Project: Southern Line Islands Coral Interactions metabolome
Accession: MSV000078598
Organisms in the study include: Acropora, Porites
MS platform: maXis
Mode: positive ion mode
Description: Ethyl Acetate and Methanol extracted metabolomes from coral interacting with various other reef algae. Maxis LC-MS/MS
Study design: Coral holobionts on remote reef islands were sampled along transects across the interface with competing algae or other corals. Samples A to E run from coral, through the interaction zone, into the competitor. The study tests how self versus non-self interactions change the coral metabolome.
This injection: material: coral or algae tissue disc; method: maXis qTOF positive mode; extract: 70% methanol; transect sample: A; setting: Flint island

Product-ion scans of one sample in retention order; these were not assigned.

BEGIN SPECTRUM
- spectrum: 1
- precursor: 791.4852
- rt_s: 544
peak|Product m/z|Int.
1|182.903|53
2|184.075|100
3|194.053|54
4|217.107|50
5|226.949|55
6|270.976|54
7|282.189|53
8|292.183|53
9|329.235|62
10|337.165|58
11|338.208|70
12|339.149|51
13|362.910|58
14|363.217|51
15|366.315|63
16|367.312|67
17|380.192|59
18|387.135|79
19|390.204|95
20|407.200|55
21|443.293|54
22|447.906|62
23|477.311|87
24|490.304|63
25|515.262|68
26|518.300|50
27|540.429|74
28|787.790|68
END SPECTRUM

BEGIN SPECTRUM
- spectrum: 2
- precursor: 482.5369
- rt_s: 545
peak|Product m/z|Int.
1|107.968|20
2|116.055|21
3|153.055|19
4|189.083|19
5|210.993|20
6|230.253|18
7|239.163|17
8|254.282|100
9|254.311|19
10|255.287|32
11|258.280|46
12|259.277|18
13|273.076|24
14|274.242|20
15|281.144|20
16|282.314|27
17|286.320|21
18|307.176|19
19|310.337|18
20|313.177|17
21|367.310|18
22|419.312|17
23|440.327|18
24|449.331|18
25|464.517|69
26|465.521|24
27|479.339|18
28|480.456|22
END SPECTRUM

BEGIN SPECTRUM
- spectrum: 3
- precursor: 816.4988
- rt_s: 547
peak|Product m/z|Int.
1|161.057|22
2|181.166|18
3|184.076|17
4|212.116|16
5|281.054|32
6|299.068|17
7|329.249|17
8|362.171|20
9|362.277|17
10|365.201|18
11|366.186|17
12|367.230|20
13|372.174|17
14|385.254|21
15|392.203|28
16|463.177|17
17|477.317|100
18|478.315|17
19|480.879|20
20|487.325|17
21|561.403|18
22|561.478|19
23|633.346|18
24|756.391|17
25|757.447|18
26|801.660|18
27|813.526|18
28|814.506|20
END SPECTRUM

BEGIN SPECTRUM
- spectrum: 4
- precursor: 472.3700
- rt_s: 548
peak|Product m/z|Int.
1|79.113|4
2|87.022|5
3|98.070|4
4|116.053|3
5|125.060|22
6|135.045|11
7|137.011|4
8|153.055|100
9|154.060|12
10|171.066|32
11|172.073|4
12|172.118|5
13|180.072|4
14|190.081|3
15|193.051|3
16|193.139|3
17|215.086|3
18|229.165|4
19|235.215|3
20|283.201|4
21|283.880|5
22|285.291|3
23|307.107|3
24|360.214|5
25|365.200|4
26|407.204|3
27|415.280|3
28|417.298|3
END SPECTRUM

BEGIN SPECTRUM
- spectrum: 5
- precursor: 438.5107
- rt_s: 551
peak|Product m/z|Int.
1|93.013|51
2|128.105|50
3|139.113|42
4|153.091|35
5|160.956|34
6|164.917|41
7|177.165|57
8|204.786|37
9|207.145|56
10|212.238|45
11|214.252|100
12|220.139|31
13|223.063|50
14|239.086|35
15|239.157|41
16|241.122|47
17|241.886|45
18|242.285|36
19|307.260|35
20|316.168|38
21|323.142|47
22|329.238|51
23|337.173|33
24|359.249|36
25|368.257|49
26|369.266|48
27|371.162|33
28|436.294|36
END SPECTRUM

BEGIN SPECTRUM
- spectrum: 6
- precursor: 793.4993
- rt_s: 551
peak|Product m/z|Int.
1|187.145|6
2|237.102|6
3|257.135|7
4|260.953|7
5|267.182|7
6|271.153|7
7|323.142|7
8|324.205|7
9|329.853|7
10|338.175|9
11|339.215|7
12|340.327|8
13|372.205|7
14|392.369|10
15|403.318|11
16|405.234|7
17|406.349|7
18|412.179|8
19|413.267|7
20|429.242|8
21|477.309|7
22|478.316|9
23|495.292|7
24|517.277|18
25|549.270|7
26|560.404|7
27|649.785|8
28|793.489|100
END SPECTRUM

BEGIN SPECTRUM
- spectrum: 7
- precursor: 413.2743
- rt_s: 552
peak|Product m/z|Int.
1|93.072|7
2|107.050|6
3|152.000|8
4|163.118|7
5|165.063|6
6|171.005|47
7|172.008|7
8|172.119|6
9|173.132|6
10|174.954|6
11|175.827|6
12|189.017|59
13|206.081|7
14|213.885|6
15|223.155|7
16|269.210|7
17|301.141|100
18|301.980|7
19|302.144|16
20|303.145|8
21|303.854|7
22|313.195|7
23|314.256|7
24|319.158|12
25|342.172|7
26|371.170|6
27|411.340|17
28|411.477|6
END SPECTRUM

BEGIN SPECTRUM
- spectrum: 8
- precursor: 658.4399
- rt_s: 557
peak|Product m/z|Int.
1|239.163|10
2|246.156|15
3|257.138|14
4|262.249|11
5|274.144|14
6|279.091|14
7|292.154|100
8|292.188|13
9|293.156|18
10|295.148|10
11|310.166|26
12|368.218|12
13|391.206|10
14|405.214|10
15|414.269|11
16|486.289|15
17|487.312|17
18|495.299|12
19|516.475|19
20|534.485|10
21|546.303|12
22|547.312|11
23|576.437|10
24|577.456|24
25|578.463|12
26|598.413|18
27|599.441|53
28|600.433|19
END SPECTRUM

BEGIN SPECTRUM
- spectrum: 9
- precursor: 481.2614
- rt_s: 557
peak|Product m/z|Int.
1|148.113|10
2|170.097|11
3|171.066|16
4|176.106|19
5|189.015|24
6|190.119|11
7|194.105|12
8|222.115|10
9|230.251|14
10|240.269|13
11|241.081|11
12|254.284|15
13|255.121|14
14|258.277|22
15|282.315|21
16|286.306|10
17|292.091|11
18|301.143|81
19|320.186|11
20|367.199|13
21|412.886|12
22|413.264|100
23|414.270|30
24|422.252|10
25|464.522|16
26|478.314|27
27|479.334|28
28|481.263|15
END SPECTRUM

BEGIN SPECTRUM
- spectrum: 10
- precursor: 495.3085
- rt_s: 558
peak|Product m/z|Int.
1|108.080|37
2|148.038|36
3|158.976|56
4|159.158|50
5|180.098|33
6|205.199|34
7|208.174|40
8|226.958|53
9|237.068|34
10|244.969|33
11|273.070|43
12|282.266|36
13|292.210|46
14|292.914|39
15|293.129|38
16|301.137|69
17|324.094|34
18|331.140|39
19|332.146|45
20|364.136|44
21|381.368|34
22|413.260|100
23|422.281|43
24|478.490|37
25|492.346|46
26|492.377|36
27|492.819|41
28|493.310|42
END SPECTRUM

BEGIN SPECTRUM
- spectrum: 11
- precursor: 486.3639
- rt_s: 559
peak|Product m/z|Int.
1|110.104|5
2|111.084|4
3|123.080|4
4|167.074|4
5|175.104|4
6|182.088|4
7|214.082|5
8|233.119|4
9|256.127|4
10|259.322|5
11|262.103|8
12|262.147|5
13|263.107|12
14|263.172|4
15|282.319|4
16|317.109|4
17|361.194|5
18|374.230|100
19|375.233|34
20|376.236|4
21|378.254|4
22|397.264|4
23|401.341|4
24|445.243|4
25|465.522|8
26|483.533|19
27|484.346|5
28|484.544|14
END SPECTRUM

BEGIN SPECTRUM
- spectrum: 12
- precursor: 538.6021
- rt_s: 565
peak|Product m/z|Int.
1|108.007|33
2|111.120|30
3|158.970|35
4|163.143|30
5|168.171|28
6|209.097|35
7|210.140|31
8|277.140|30
9|282.316|100
10|283.319|44
11|286.340|35
12|310.344|32
13|335.183|32
14|337.154|32
15|351.214|31
16|358.928|31
17|360.223|33
18|378.835|30
19|395.276|28
20|395.315|36
21|479.932|32
22|496.307|31
23|496.577|33
24|499.891|34
25|520.579|86
26|521.592|88
27|522.584|36
28|536.608|56
END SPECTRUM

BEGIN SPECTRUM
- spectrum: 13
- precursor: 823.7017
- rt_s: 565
peak|Product m/z|Int.
1|129.055|3
2|158.963|3
3|184.071|3
4|226.952|5
5|249.258|3
6|277.143|3
7|287.166|4
8|358.062|3
9|359.177|3
10|362.232|3
11|362.277|3
12|363.210|3
13|396.242|4
14|413.262|3
15|433.259|3
16|438.507|5
17|482.527|5
18|483.533|14
19|484.545|4
20|486.355|100
21|487.357|44
22|487.417|5
23|487.576|4
24|488.257|4
25|488.361|11
26|541.414|4
27|820.509|4
28|821.508|4
END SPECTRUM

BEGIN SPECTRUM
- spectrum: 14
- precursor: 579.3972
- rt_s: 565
peak|Product m/z|Int.
1|100.077|18
2|109.108|21
3|144.155|16
4|175.043|18
5|198.158|15
6|207.099|15
7|211.094|16
8|227.178|14
9|243.085|15
10|249.186|17
11|282.176|15
12|290.030|17
13|292.142|15
14|299.722|15
15|306.897|16
16|323.840|16
17|362.273|15
18|370.173|15
19|407.268|19
20|427.178|14
21|466.248|15
22|467.251|34
23|468.262|17
24|517.365|14
25|520.589|15
26|523.367|16
27|572.958|17
28|577.372|100
END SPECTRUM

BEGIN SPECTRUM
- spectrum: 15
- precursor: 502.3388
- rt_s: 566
peak|Product m/z|Int.
1|148.082|46
2|155.132|53
3|158.969|100
4|165.162|45
5|185.136|44
6|206.089|56
7|237.078|52
8|252.876|44
9|277.176|59
10|317.290|54
11|359.268|41
12|371.199|49
13|379.323|44
14|389.319|52
15|393.221|59
16|393.288|41
17|403.233|49
18|404.805|49
19|415.332|68
20|415.389|59
21|431.240|44
22|432.245|44
23|432.344|45
24|458.268|46
25|466.807|45
26|469.990|46
27|500.385|49
28|500.529|43
END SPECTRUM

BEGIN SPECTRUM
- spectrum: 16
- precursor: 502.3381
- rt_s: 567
peak|Product m/z|Int.
1|123.047|64
2|162.062|86
3|184.894|70
4|193.042|63
5|197.045|64
6|240.201|79
7|277.186|63
8|301.185|100
9|309.195|77
10|313.170|71
11|354.197|68
12|375.218|64
13|376.209|68
14|379.160|64
15|389.182|63
16|390.309|66
17|403.333|98
18|420.202|63
19|427.092|71
20|429.110|75
21|431.273|63
22|441.217|70
23|443.336|64
24|445.323|66
25|468.180|63
26|470.392|71
27|472.427|77
28|499.527|71
END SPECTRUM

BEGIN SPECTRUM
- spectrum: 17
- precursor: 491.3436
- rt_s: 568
peak|Product m/z|Int.
1|135.003|43
2|193.081|38
3|219.209|38
4|221.061|36
5|230.922|37
6|241.103|50
7|249.108|40
8|263.095|36
9|263.124|43
10|267.156|40
11|277.206|39
12|288.921|37
13|303.340|39
14|334.408|55
15|347.184|38
16|361.149|35
17|376.217|41
18|379.206|100
19|380.217|66
20|397.288|42
21|413.760|37
22|414.283|42
23|421.276|43
24|488.335|44
25|488.394|45
26|489.313|56
27|489.381|49
28|489.430|51
END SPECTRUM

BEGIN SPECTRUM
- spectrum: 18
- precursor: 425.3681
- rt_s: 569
peak|Product m/z|Int.
1|104.070|89
2|109.029|70
3|123.041|98
4|123.086|86
5|123.122|68
6|135.084|63
7|135.135|91
8|163.145|82
9|171.121|63
10|173.100|82
11|189.012|77
12|215.132|89
13|224.137|59
14|235.245|57
15|236.132|84
16|237.102|57
17|249.189|61
18|255.124|57
19|260.840|100
20|264.155|57
21|270.746|57
22|280.090|68
23|295.153|70
24|316.748|61
25|317.212|73
26|377.240|77
27|386.176|82
28|405.234|84
END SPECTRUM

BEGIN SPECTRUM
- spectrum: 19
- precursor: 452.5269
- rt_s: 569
peak|Product m/z|Int.
1|105.072|64
2|114.089|56
3|138.124|59
4|151.147|63
5|165.181|42
6|171.001|58
7|195.097|52
8|200.240|52
9|221.108|48
10|228.270|58
11|229.270|59
12|242.279|44
13|293.170|100
14|301.133|44
15|309.283|45
16|309.766|51
17|315.152|45
18|339.152|51
19|347.179|53
20|379.311|59
21|389.256|66
22|404.173|49
23|412.348|47
24|413.315|55
25|415.016|47
26|421.177|48
27|450.247|51
28|450.373|48
END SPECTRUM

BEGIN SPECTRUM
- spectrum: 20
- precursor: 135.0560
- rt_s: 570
peak|Product m/z|Int.
1|118.064|33
2|120.083|100
3|121.088|36
4|122.089|36
END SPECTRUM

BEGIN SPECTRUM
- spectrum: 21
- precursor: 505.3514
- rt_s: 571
peak|Product m/z|Int.
1|123.115|41
2|166.056|42
3|233.044|44
4|242.849|42
5|252.176|37
6|279.158|38
7|292.233|54
8|293.132|39
9|293.241|38
10|301.140|44
11|301.216|38
12|326.161|38
13|333.251|38
14|338.138|38
15|345.201|38
16|346.878|40
17|371.180|40
18|375.202|58
19|388.216|47
20|401.313|39
21|415.365|38
22|421.194|48
23|429.353|38
24|431.434|45
25|502.405|42
26|502.574|42
27|503.278|100
28|503.355|73
END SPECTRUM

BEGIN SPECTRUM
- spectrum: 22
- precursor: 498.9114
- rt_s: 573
peak|Product m/z|Int.
1|134.058|16
2|135.114|13
3|158.964|26
4|159.128|14
5|177.093|13
6|205.127|17
7|212.084|16
8|226.953|100
9|280.267|16
10|322.283|16
11|333.201|14
12|335.296|13
13|349.206|15
14|363.217|13
15|365.268|17
16|370.188|13
17|397.173|19
18|424.087|14
19|439.383|13
20|447.231|13
21|457.429|14
22|478.480|15
23|495.487|21
24|496.289|16
25|496.573|13
26|496.830|14
27|497.268|22
28|497.321|28
END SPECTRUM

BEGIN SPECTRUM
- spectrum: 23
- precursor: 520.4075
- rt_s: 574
peak|Product m/z|Int.
1|190.119|17
2|191.112|21
3|213.012|11
4|214.120|10
5|232.042|12
6|232.127|20
7|233.153|12
8|250.146|100
9|251.150|31
10|265.178|10
11|265.204|10
12|278.137|13
13|280.143|10
14|290.162|10
15|295.122|10
16|296.145|19
17|309.171|10
18|350.226|10
19|362.273|18
20|410.363|10
21|457.446|10
22|482.320|11
23|499.300|12
24|505.344|10
25|517.356|12
26|517.407|17
27|517.481|17
28|518.474|22
END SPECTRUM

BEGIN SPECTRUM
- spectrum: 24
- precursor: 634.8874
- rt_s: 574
peak|Product m/z|Int.
1|87.865|18
2|137.057|17
3|187.153|15
4|201.111|23
5|226.952|100
6|251.084|19
7|279.127|17
8|290.287|16
9|296.999|21
10|335.187|15
11|351.192|15
12|362.345|15
13|368.910|15
14|381.268|18
15|424.070|21
16|425.362|15
17|445.042|16
18|465.179|19
19|466.352|16
20|520.283|16
21|539.584|16
22|545.232|17
23|577.369|19
24|598.905|17
25|631.430|17
26|632.413|18
27|632.454|15
28|633.290|17
END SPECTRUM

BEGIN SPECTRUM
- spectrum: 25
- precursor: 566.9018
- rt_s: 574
peak|Product m/z|Int.
1|158.966|23
2|167.140|15
3|181.085|17
4|182.054|19
5|193.062|17
6|209.083|16
7|210.086|20
8|211.061|31
9|213.073|17
10|226.952|100
11|253.072|44
12|269.135|46
13|271.264|22
14|281.301|18
15|285.136|25
16|286.310|15
17|309.131|46
18|353.209|19
19|362.930|46
20|397.241|17
21|405.330|15
22|410.250|15
23|422.441|15
24|466.218|24
25|563.442|15
26|564.198|17
27|564.384|26
28|565.370|23
END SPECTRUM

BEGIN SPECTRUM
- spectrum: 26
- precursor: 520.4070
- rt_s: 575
peak|Product m/z|Int.
1|107.970|10
2|132.989|11
3|149.098|14
4|179.000|11
5|189.149|13
6|190.124|14
7|191.107|17
8|232.131|19
9|237.114|11
10|245.003|9
11|250.143|100
12|251.148|24
13|252.151|15
14|262.186|10
15|278.140|34
16|279.148|18
17|299.202|11
18|381.392|10
19|401.206|15
20|408.276|23
21|462.414|9
22|483.265|10
23|517.359|16
24|517.375|10
25|517.384|9
26|517.469|20
27|518.388|17
28|518.474|19
END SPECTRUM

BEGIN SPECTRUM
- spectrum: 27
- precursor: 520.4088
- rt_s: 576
peak|Product m/z|Int.
1|97.040|6
2|146.917|6
3|147.117|6
4|163.115|6
5|164.118|6
6|165.127|7
7|173.095|6
8|190.122|16
9|191.104|17
10|192.111|9
11|207.168|6
12|208.074|6
13|208.136|7
14|209.074|6
15|219.103|7
16|232.138|14
17|247.125|6
18|250.145|100
19|251.148|23
20|278.141|15
21|279.142|10
22|296.148|23
23|408.275|21
24|409.270|8
25|459.377|6
26|517.378|8
27|518.856|6
28|520.401|50
END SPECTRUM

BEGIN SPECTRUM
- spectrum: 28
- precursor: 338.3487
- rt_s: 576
peak|Product m/z|Int.
1|93.070|87
2|100.077|63
3|100.135|56
4|105.082|81
5|121.098|60
6|123.117|59
7|125.095|59
8|129.112|63
9|132.982|44
10|134.998|56
11|135.118|68
12|139.108|54
13|150.084|62
14|165.047|40
15|171.132|54
16|188.064|49
17|191.177|100
18|196.177|65
19|201.134|98
20|208.209|70
21|210.845|43
22|219.138|35
23|247.233|57
24|250.142|59
25|250.183|57
26|277.110|67
27|290.138|57
28|300.198|49
END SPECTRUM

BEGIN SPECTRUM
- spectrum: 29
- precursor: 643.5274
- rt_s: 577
peak|Product m/z|Int.
1|91.054|12
2|133.102|13
3|135.003|13
4|181.160|20
5|226.953|12
6|245.229|12
7|246.226|12
8|261.931|12
9|262.252|54
10|263.260|18
11|280.262|13
12|322.705|14
13|333.143|14
14|335.300|13
15|372.393|12
16|435.221|12
17|500.483|87
18|501.488|32
19|518.495|100
20|519.494|81
21|520.496|24
22|533.258|12
23|575.329|13
24|640.634|13
25|640.940|20
26|641.450|15
27|641.581|13
28|641.946|13
END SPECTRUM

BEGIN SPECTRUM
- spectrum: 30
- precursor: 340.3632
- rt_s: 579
peak|Product m/z|Int.
1|101.079|64
2|105.084|71
3|107.087|86
4|111.086|60
5|116.111|50
6|121.103|62
7|123.122|69
8|125.028|64
9|125.099|100
10|126.101|81
11|133.106|57
12|135.000|55
13|140.110|97
14|142.120|74
15|169.016|55
16|172.094|55
17|173.132|62
18|175.170|55
19|194.194|78
20|200.200|60
21|226.252|64
22|240.130|53
23|240.180|64
24|244.200|64
25|255.112|71
26|266.281|55
27|270.314|64
28|338.351|81
END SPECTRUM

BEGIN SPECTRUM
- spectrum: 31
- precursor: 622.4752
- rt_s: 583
peak|Product m/z|Int.
1|123.031|79
2|143.085|83
3|222.110|87
4|225.077|79
5|282.969|70
6|285.977|70
7|305.181|87
8|313.180|70
9|317.166|72
10|319.183|70
11|346.282|68
12|393.975|81
13|434.395|81
14|439.296|68
15|449.251|89
16|484.359|77
17|489.273|87
18|508.319|74
19|538.482|68
20|555.408|91
21|574.169|81
22|579.456|68
23|603.486|83
24|618.453|68
25|619.372|81
26|619.562|100
27|620.359|87
28|620.408|70
END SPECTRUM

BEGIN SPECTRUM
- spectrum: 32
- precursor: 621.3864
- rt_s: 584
peak|Product m/z|Int.
1|184.071|39
2|195.971|63
3|205.042|45
4|226.951|98
5|253.139|39
6|262.273|42
7|277.180|51
8|281.127|58
9|286.138|56
10|319.186|45
11|331.213|47
12|336.245|42
13|347.194|44
14|351.229|40
15|352.890|62
16|365.352|40
17|379.137|43
18|393.272|45
19|453.212|43
20|463.203|43
21|498.442|42
22|518.507|49
23|532.270|51
24|554.478|48
25|577.360|39
26|577.446|39
27|619.407|57
28|621.389|100
END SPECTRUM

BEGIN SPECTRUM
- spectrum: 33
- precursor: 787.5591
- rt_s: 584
peak|Product m/z|Int.
1|158.103|59
2|182.779|62
3|188.157|86
4|215.141|57
5|219.068|74
6|226.947|78
7|242.932|77
8|249.146|59
9|263.829|86
10|293.269|65
11|294.944|86
12|308.164|64
13|309.140|59
14|309.900|64
15|310.916|57
16|311.921|59
17|334.179|57
18|349.233|68
19|364.185|64
20|376.920|67
21|422.887|62
22|423.272|72
23|446.240|65
24|477.233|57
25|487.242|65
26|518.226|100
27|719.429|58
28|786.054|65
END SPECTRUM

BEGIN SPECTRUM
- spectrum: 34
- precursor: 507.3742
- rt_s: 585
peak|Product m/z|Int.
1|137.092|36
2|156.070|29
3|167.071|31
4|223.098|29
5|238.935|36
6|251.229|28
7|277.151|29
8|304.981|34
9|309.171|31
10|317.198|29
11|321.134|29
12|334.892|28
13|335.180|50
14|372.232|28
15|374.266|29
16|393.226|100
17|394.219|41
18|395.238|96
19|401.301|40
20|417.306|39
21|441.305|47
22|444.278|31
23|446.363|33
24|450.255|37
25|492.532|48
26|504.293|40
27|504.514|39
28|505.333|93
END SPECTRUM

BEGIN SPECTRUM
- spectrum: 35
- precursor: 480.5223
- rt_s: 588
peak|Product m/z|Int.
1|99.048|68
2|107.047|61
3|111.042|57
4|113.155|64
5|119.083|52
6|131.159|55
7|140.957|71
8|155.109|53
9|158.963|57
10|165.165|64
11|167.033|100
12|167.155|65
13|189.081|68
14|210.221|57
15|240.263|53
16|254.290|71
17|256.257|63
18|257.744|71
19|258.278|87
20|282.310|53
21|296.180|56
22|325.206|63
23|413.246|55
24|441.304|55
25|464.516|96
26|465.939|57
27|477.305|53
28|478.526|69
END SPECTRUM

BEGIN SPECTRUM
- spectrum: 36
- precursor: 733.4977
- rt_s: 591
peak|Product m/z|Int.
1|112.131|10
2|119.083|9
3|135.000|8
4|186.109|10
5|226.952|20
6|233.180|9
7|242.924|13
8|252.876|10
9|258.957|11
10|270.985|9
11|273.244|9
12|305.105|9
13|338.958|10
14|342.905|9
15|362.956|10
16|381.268|9
17|391.242|9
18|425.913|10
19|437.262|10
20|466.540|17
21|545.381|9
22|561.329|9
23|578.877|10
24|622.384|9
25|685.763|12
26|730.493|29
27|731.522|11
28|733.488|100
END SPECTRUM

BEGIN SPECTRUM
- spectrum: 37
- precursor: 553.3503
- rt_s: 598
peak|Product m/z|Int.
1|158.960|10
2|226.952|10
3|234.941|7
4|260.247|7
5|267.201|7
6|269.173|10
7|297.133|9
8|325.242|7
9|365.208|10
10|420.149|7
11|441.217|12
12|442.215|9
13|464.922|8
14|482.277|7
15|487.329|7
16|497.278|100
17|498.282|30
18|499.293|10
19|500.702|7
20|514.364|8
21|519.341|15
22|545.823|8
23|550.374|7
24|550.608|15
25|550.626|18
26|551.281|8
27|551.354|13
28|551.632|15
END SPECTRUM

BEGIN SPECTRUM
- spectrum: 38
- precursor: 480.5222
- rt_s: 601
peak|Product m/z|Int.
1|107.972|60
2|123.040|48
3|137.134|49
4|139.071|61
5|151.117|52
6|158.860|54
7|171.064|48
8|193.087|66
9|193.793|56
10|199.093|53
11|207.091|48
12|223.206|48
13|226.258|77
14|237.151|54
15|256.262|77
16|257.243|48
17|263.965|48
18|281.151|52
19|282.308|100
20|309.164|55
21|336.906|48
22|348.152|48
23|351.215|48
24|354.388|48
25|366.194|49
26|392.906|52
27|478.441|57
28|478.785|48
END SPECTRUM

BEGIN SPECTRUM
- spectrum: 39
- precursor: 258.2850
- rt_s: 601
peak|Product m/z|Int.
1|121.967|52
2|135.116|61
3|139.113|35
4|146.062|67
5|160.076|45
6|171.101|43
7|175.063|100
8|178.987|45
9|205.133|37
10|255.220|23
11|256.200|40
12|256.302|36
END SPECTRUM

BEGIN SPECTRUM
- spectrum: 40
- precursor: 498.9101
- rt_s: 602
peak|Product m/z|Int.
1|90.978|8
2|123.117|9
3|125.120|10
4|135.058|9
5|158.966|14
6|161.055|9
7|193.087|8
8|219.133|8
9|226.953|100
10|227.951|13
11|252.057|8
12|282.986|9
13|284.152|8
14|287.325|9
15|362.924|14
16|388.354|26
17|423.043|9
18|441.322|8
19|452.273|10
20|455.311|12
21|461.406|8
22|478.458|8
23|490.283|9
24|495.557|15
25|496.328|9
26|496.849|11
27|497.352|20
28|497.397|16
END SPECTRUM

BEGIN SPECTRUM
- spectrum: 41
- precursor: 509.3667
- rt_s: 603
peak|Product m/z|Int.
1|96.063|14
2|135.121|11
3|158.962|11
4|194.092|11
5|238.920|13
6|240.276|9
7|261.880|12
8|280.167|10
9|305.164|10
10|321.292|11
11|334.248|10
12|335.188|16
13|338.230|10
14|373.166|11
15|375.155|10
16|395.328|10
17|397.238|14
18|398.248|21
19|403.362|10
20|434.172|12
21|464.502|12
22|465.395|10
23|469.331|43
24|470.330|24
25|478.265|10
26|505.699|13
27|507.330|32
28|509.361|100
END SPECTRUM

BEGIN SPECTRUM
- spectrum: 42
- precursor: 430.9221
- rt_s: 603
peak|Product m/z|Int.
1|132.989|18
2|149.025|14
3|158.964|100
4|165.050|17
5|213.146|16
6|226.951|85
7|227.950|17
8|232.045|13
9|233.120|19
10|252.882|13
11|288.916|14
12|291.163|15
13|311.292|69
14|312.306|14
15|316.242|15
16|333.216|16
17|353.161|17
18|364.345|15
19|365.208|14
20|371.175|16
21|371.215|14
22|371.323|15
23|389.341|17
24|397.729|21
25|428.723|16
26|429.244|29
27|429.302|30
28|429.328|35
END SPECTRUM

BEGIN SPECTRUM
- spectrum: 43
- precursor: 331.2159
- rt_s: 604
peak|Product m/z|Int.
1|80.113|22
2|115.073|84
3|134.109|88
4|135.116|78
5|149.108|82
6|161.093|45
7|171.119|88
8|213.007|71
9|213.111|71
10|216.867|67
11|241.267|63
12|246.198|69
13|272.163|82
14|273.146|100
15|274.120|82
16|275.136|90
17|289.146|49
18|329.189|84
END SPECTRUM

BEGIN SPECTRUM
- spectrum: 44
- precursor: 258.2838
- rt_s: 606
peak|Product m/z|Int.
1|76.933|10
2|105.074|35
3|111.084|25
4|112.950|30
5|124.111|33
6|136.987|42
7|137.099|39
8|146.057|34
9|149.067|26
10|149.125|29
11|158.097|21
12|161.045|37
13|161.098|30
14|162.051|20
15|169.091|34
16|171.104|46
17|172.120|35
18|175.063|100
19|175.096|45
20|184.111|24
21|185.125|32
22|186.047|35
23|186.082|34
24|189.111|24
25|194.103|45
26|197.092|31
27|256.200|39
END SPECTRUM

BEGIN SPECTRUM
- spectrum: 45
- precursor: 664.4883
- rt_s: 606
peak|Product m/z|Int.
1|130.003|36
2|133.062|27
3|133.994|27
4|148.013|75
5|158.963|22
6|216.914|22
7|226.951|71
8|243.103|23
9|271.100|27
10|326.934|24
11|336.927|27
12|362.929|24
13|449.351|27
14|540.472|43
15|541.471|70
16|548.394|23
17|550.368|23
18|552.351|54
19|553.355|48
20|554.346|23
21|558.483|66
22|560.488|22
23|634.502|22
24|634.868|23
25|661.441|34
26|661.499|25
27|661.511|22
28|662.495|100
END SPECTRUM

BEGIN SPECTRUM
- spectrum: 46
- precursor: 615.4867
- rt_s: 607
peak|Product m/z|Int.
1|123.069|14
2|133.090|12
3|177.089|100
4|177.124|16
5|193.121|32
6|194.125|24
7|216.925|16
8|249.150|20
9|265.185|12
10|274.911|15
11|293.166|12
12|305.170|12
13|309.199|18
14|337.194|14
15|337.237|39
16|469.350|30
17|492.580|14
18|517.188|12
19|529.358|14
20|533.317|13
21|535.056|18
22|547.446|13
23|559.494|12
24|583.429|14
25|612.392|13
26|612.419|17
27|612.911|15
28|613.530|18
END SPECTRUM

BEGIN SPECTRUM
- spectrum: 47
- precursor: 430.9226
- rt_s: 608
peak|Product m/z|Int.
1|59.960|21
2|90.981|19
3|111.040|16
4|137.097|18
5|158.963|100
6|159.123|19
7|163.117|20
8|165.092|62
9|166.970|17
10|191.108|18
11|195.111|17
12|205.123|18
13|219.094|24
14|224.101|18
15|226.951|30
16|261.174|19
17|311.297|97
18|319.186|26
19|360.238|19
20|361.100|17
21|371.220|27
22|375.341|19
23|424.025|18
24|429.188|28
25|429.226|18
26|429.265|38
27|429.301|18
28|429.337|26
END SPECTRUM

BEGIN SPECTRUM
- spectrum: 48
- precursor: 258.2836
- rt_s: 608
peak|Product m/z|Int.
1|124.089|20
2|124.168|11
3|171.108|100
4|172.117|37
5|173.116|51
6|175.061|62
7|176.061|26
8|176.175|25
9|180.981|32
10|185.117|44
11|186.055|25
12|186.123|41
13|188.072|49
14|189.075|44
15|195.997|11
16|199.998|35
17|208.149|25
18|215.091|35
19|241.143|36
20|246.117|38
21|256.205|38
22|256.296|49
END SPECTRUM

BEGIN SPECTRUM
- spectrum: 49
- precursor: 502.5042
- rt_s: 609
peak|Product m/z|Int.
1|113.056|62
2|151.035|72
3|158.961|96
4|185.133|69
5|189.093|100
6|199.111|63
7|226.956|85
8|227.124|65
9|237.115|68
10|251.129|82
11|252.886|66
12|260.134|62
13|263.167|76
14|265.101|63
15|276.144|88
16|277.181|63
17|291.238|71
18|300.895|76
19|301.092|63
20|318.984|62
21|337.162|65
22|371.169|72
23|375.338|62
24|406.309|63
25|443.314|75
26|444.345|81
27|464.195|78
28|500.277|63
END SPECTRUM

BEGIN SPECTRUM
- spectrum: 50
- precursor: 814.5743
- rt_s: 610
peak|Product m/z|Int.
1|157.104|19
2|158.975|23
3|209.037|25
4|213.213|19
5|226.954|28
6|243.172|24
7|323.111|33
8|326.176|20
9|333.169|25
10|347.227|32
11|362.919|23
12|379.182|33
13|391.916|20
14|397.189|31
15|398.194|25
16|420.888|33
17|453.247|25
18|469.343|20
19|469.383|20
20|475.951|20
21|482.224|20
22|542.921|21
23|588.286|19
24|748.491|20
25|753.548|27
26|755.477|20
27|786.355|20
28|814.562|100
END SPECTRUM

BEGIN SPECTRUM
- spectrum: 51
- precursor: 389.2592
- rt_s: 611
peak|Product m/z|Int.
1|123.080|65
2|149.022|61
3|161.058|61
4|166.083|52
5|179.008|48
6|179.067|46
7|189.018|62
8|193.078|46
9|203.964|57
10|207.142|54
11|216.106|70
12|219.858|80
13|222.086|65
14|240.189|55
15|251.129|46
16|262.831|43
17|277.137|52
18|298.177|87
19|313.163|45
20|323.139|45
21|331.181|100
22|331.206|64
23|332.109|43
24|347.194|55
25|373.220|45
26|384.212|49
27|387.184|46
28|387.238|68
END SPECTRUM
